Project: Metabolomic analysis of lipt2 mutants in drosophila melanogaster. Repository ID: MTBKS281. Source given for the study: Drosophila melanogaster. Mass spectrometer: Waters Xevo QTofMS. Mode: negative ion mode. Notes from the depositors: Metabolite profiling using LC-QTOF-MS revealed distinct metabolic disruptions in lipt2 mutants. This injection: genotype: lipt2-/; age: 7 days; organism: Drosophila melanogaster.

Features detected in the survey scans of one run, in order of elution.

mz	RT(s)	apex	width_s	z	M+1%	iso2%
74.942	684	9.1e0	6	-	-	-
94.930	684	7.2e0	6	-	-	-
182.119	684	4.1e0	8	-	-	-
61.018	684	3.0e0	8	-	-	-
114.053	684	2.0e0	3	-	-	-
136.940	685	4.1e0	4	-	-	-
137.023	685	1.2e1	3	-	-	-
175.098	685	8.1e0	6	-	-	-
109.038	685	4.1e0	10	-	-	-
83.021	685	4.1e0	10	-	-	-
244.163	686	1.1e1	3	-	-	-
173.087	686	9.1e0	6	-	-	-
272.129	686	7.1e0	6	-	-	-
120.927	687	1.0e1	5	-	-	-
104.948	687	6.1e0	6	-	-	-
223.028	687	6.1e0	5	-	-	-
336.974	687	5.1e0	6	-	-	-
85.033	687	7.1e0	2	-	-	-
182.840	688	3.0e0	5	-	-	-
117.051	688	2.4e0	4	-	-	-
169.045	689	1.2e1	8	-	-	-
139.074	689	1.1e1	5	-	-	-
94.924	689	6.0e0	11	-	-	-
114.058	689	5.8e0	6	-	-	-
202.097	690	2.0e1	4	-	-	-
601.907	690	1.3e1	4	-	-	-
101.027	690	5.1e0	4	-	-	-
217.049	690	2.8e1	8	-	-	-
143.031	690	1.8e1	7	-	-	-
129.096	690	6.1e0	7	-	-	-
192.101	690	3.0e0	6	-	-	-
618.924	691	2.1e1	5	-	-	-
134.893	691	1.5e1	6	-	-	-
129.017	691	1.4e1	5	-	-	-
532.426	691	8.1e0	6	-	-	-
136.898	691	5.1e0	5	-	-	-
581.895	692	2.6e1	4	-	-	-
240.121	692	9.1e0	6	-	-	-
528.966	692	7.9e0	6	-	-	-
112.044	692	3.0e0	6	-	-	-
